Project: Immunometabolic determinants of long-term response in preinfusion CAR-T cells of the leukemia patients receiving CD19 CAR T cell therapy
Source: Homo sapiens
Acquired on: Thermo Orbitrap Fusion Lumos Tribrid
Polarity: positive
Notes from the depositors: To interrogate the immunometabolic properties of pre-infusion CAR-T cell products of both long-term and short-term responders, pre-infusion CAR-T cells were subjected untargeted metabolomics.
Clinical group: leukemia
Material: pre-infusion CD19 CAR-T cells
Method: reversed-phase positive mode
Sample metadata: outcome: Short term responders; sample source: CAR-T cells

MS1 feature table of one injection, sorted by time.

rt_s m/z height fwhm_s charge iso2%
275 207.1130 6.0e5 4 - -
275 209.1134 3.9e5 3 - -
275 162.1105 3.6e5 4 - -
275 713.9349 2.8e5 8 - -
275 104.0575 1.9e5 5 - -
275 231.1704 1.4e5 2 - -
276 713.6496 6.2e5 4 - -
276 998.7057 2.7e5 5 - -
276 1248.1274 1.5e5 9 - -
276 713.3633 8.2e5 4 - -
276 713.5066 7.6e5 6 - -
276 832.0890 7.0e5 6 2 -
276 713.2199 6.6e5 5 - -
276 831.9220 5.7e5 6 3 -
276 832.4230 4.7e5 8 - -
276 998.5042 3.3e5 7 - -
276 538.7810 2.8e5 3 - -
276 624.4444 2.4e5 6 - -
276 624.3188 2.2e5 5 - -
276 713.0770 2.2e5 3 - -
276 998.9049 1.8e5 10 - -
277 538.5305 2.6e5 3 - -
277 624.5692 1.9e5 4 - -
277 261.1445 1.8e5 3 - -
277 131.1178 1.2e6 87 - -
277 489.6156 3.6e5 3 3 -
277 314.1811 3.5e5 3 - -
277 114.0912 3.4e5 4 - -
277 297.1544 1.9e5 3 - -
278 113.9636 7.4e5 3 - -
279 118.0862 1.5e6 2 - -
280 113.9636 7.3e5 7 - -
280 209.1383 2.0e5 3 - -
281 182.1087 5.2e5 3 1 -
281 709.3685 3.6e5 3 - -
281 136.1030 2.6e5 3 - -
281 709.5112 4.7e5 3 - -
281 709.6541 3.8e5 5 - -
281 827.5954 2.9e5 3 - -
281 218.1006 2.2e5 3 - -
281 621.0734 1.9e5 4 - -
282 827.4280 2.2e5 3 - -
282 620.9486 2.1e5 5 - -
282 705.3716 1.5e5 3 - -
283 344.2280 9.8e5 3 1 -
283 327.2015 4.4e5 3 1 -
283 168.1470 2.6e5 3 - -
283 705.2034 1.8e5 3 3 -
284 188.0931 6.2e5 3 - -
284 141.0910 1.9e5 25 - -
285 114.0912 3.8e5 5 - -
285 129.0658 2.3e5 92 - -
285 358.2073 3.7e5 3 - -
287 113.1072 3.5e5 7 - -
287 246.1701 2.2e5 4 - -
288 118.0862 1.4e6 4 - -
288 150.0914 5.5e5 20 - -
288 151.0353 1.5e5 186 - -
289 372.1865 2.5e5 4 - -
290 118.0862 1.3e6 3 - -
290 113.9636 6.8e5 13 - -
290 388.2542 1.1e6 4 1 -
290 174.1488 5.1e5 5 1 -
290 343.0342 3.9e5 3 - -
290 360.0610 3.7e5 3 - -
290 371.2276 3.3e5 3 - -
290 365.0163 2.3e5 3 - -
293 402.2335 3.6e5 3 1 -
293 143.9968 1.7e5 120 - -
293 217.0972 1.5e5 3 - -
295 118.0862 1.3e6 4 - -
295 125.9862 5.3e5 28 - -
295 159.1127 1.2e6 153 - -
295 115.0865 3.2e5 16 - -
296 124.0757 2.9e5 8 - -
296 432.2804 8.6e5 3 1 -
296 416.2129 2.1e5 3 - -
296 415.2539 1.5e5 3 - -
297 220.1333 2.3e5 3 - -
297 340.2596 2.2e5 3 - -
298 113.1072 3.1e5 2 - -
298 155.1067 1.4e5 42 - -
299 195.0993 1.6e5 4 - -
299 446.2596 3.1e5 3 1 -
299 125.0597 2.7e5 7 - -
299 124.0868 2.0e5 5 - -
301 125.9862 5.2e5 4 - -
301 204.1230 1.5e5 9 - -
302 118.0862 1.5e6 9 - -
302 476.3065 1.1e6 3 1 -
302 113.1072 3.6e5 6 - -
302 215.1255 2.2e5 4 - -
302 459.2801 1.6e5 3 - -
303 460.2391 1.8e5 3 - -
304 126.0549 2.5e5 69 - -
304 267.1204 1.5e5 6 - -
305 121.0841 3.0e5 7 - -
305 118.0862 1.5e6 2 - -
305 490.2861 3.2e5 3 1 -
306 186.1490 1.6e5 5 - -
306 115.0865 3.1e5 157 - -
306 125.0363 3.1e5 86 - -
307 520.3329 7.8e5 3 1 -
307 113.1072 3.4e5 3 - -
309 504.2653 2.5e5 4 1 -
310 113.9636 6.3e5 3 - -
310 216.1958 4.1e5 4 1 -
310 736.3916 3.0e5 3 2 -
310 261.1427 1.6e5 3 - -
310 118.0862 1.4e6 19 - -
310 534.3123 1.9e5 4 1 -
310 831.8414 1.7e5 3 - -
311 183.1017 3.5e5 7 - -
311 767.9303 2.1e5 3 - -
311 713.1508 2.1e5 2 - -
311 202.2165 2.9e5 3 - -
312 564.3591 5.9e5 3 1 -
312 453.3438 3.8e5 3 1 -
312 124.0393 3.1e5 104 - -
312 240.1807 1.2e6 3 1 -
312 223.1541 2.4e5 3 - -
313 996.4063 3.2e5 2 - -
313 766.6226 3.2e5 3 - -
313 830.5076 2.9e5 3 - -
313 766.8545 2.4e5 3 - -
313 766.5468 1.8e5 3 - -
313 830.4244 1.8e5 4 3 -
313 766.4676 1.7e5 3 - -
313 170.1175 1.5e5 3 - -
314 714.3931 4.8e5 2 - -
314 830.5908 3.3e5 3 - -
314 712.0793 3.3e5 2 - -
314 712.2227 3.3e5 4 - -
314 116.1069 2.9e5 9 - -
314 766.9316 2.8e5 3 - -
314 906.0997 2.6e5 2 - -
314 910.0511 2.1e5 3 - -
314 290.1599 1.9e5 4 - -
314 295.1154 1.8e5 4 - -
314 905.9167 1.6e5 4 - -
314 714.3086 1.6e5 4 - -
314 905.8253 1.6e5 3 - -
314 714.7270 1.3e6 4 - -
314 857.3702 1.2e6 4 - -
314 952.5214 1.1e6 3 - -
314 779.3371 1.0e6 4 - -
314 952.4099 9.5e5 4 3 -
314 779.8837 9.1e5 3 - -
314 857.8712 4.9e5 3 - -
314 779.2459 4.8e5 4 - -
314 715.0611 4.4e5 3 - -
314 1071.2089 4.3e5 4 2 -
314 1224.3813 4.0e5 4 - -
314 659.8256 4.0e5 4 - -
314 1071.9610 3.9e5 3 - -
314 952.1867 3.8e5 3 - -
314 766.7770 3.7e5 4 - -
314 857.0692 3.5e5 3 - -
314 705.0566 3.3e5 4 3 -
314 659.5934 3.3e5 3 - -
314 1224.5238 3.0e5 5 - -
314 846.0657 2.9e5 2 - -
314 769.0602 2.7e5 4 - -
314 548.2918 2.6e5 3 - -
314 659.9021 2.5e5 3 - -
314 715.1448 2.2e5 4 - -
314 939.8497 2.0e5 4 - -
314 1224.9549 1.9e5 2 - -
314 712.0079 1.8e5 5 - -
314 704.9722 1.6e5 5 3 -
314 1106.8938 1.5e5 4 - -
314 1071.0827 1.5e5 4 - -
315 714.8104 1.3e6 4 - -
315 779.7014 1.1e6 4 - -
315 857.5707 1.0e6 4 - -
315 857.2698 9.9e5 4 2 -
315 714.8940 9.8e5 4 - -
315 1071.5852 9.3e5 4 - -
315 1071.3344 6.9e5 4 2 -
315 857.1698 6.8e5 4 2 -
315 1071.4597 6.8e5 4 - -
315 714.4759 6.2e5 4 2 -
315 952.2984 6.2e5 4 3 -
315 779.9748 4.9e5 4 1 -
315 769.1520 4.4e5 3 - -
315 769.3344 3.8e5 4 - -
315 845.9664 2.9e5 2 - -
315 846.1664 2.3e5 4 - -
315 1224.8102 2.3e5 4 - -
315 1224.2377 2.2e5 4 - -
315 1428.7770 2.2e5 4 - -
315 769.4250 2.1e5 4 - -
315 711.9359 2.0e5 6 - -
315 1225.0978 1.9e5 4 - -
315 845.8658 1.9e5 4 - -
315 140.0818 1.8e5 6 - -
315 780.1563 1.7e5 2 - -
315 846.2670 1.6e5 3 - -
315 779.7926 1.1e6 4 - -
315 952.8553 6.8e5 4 - -
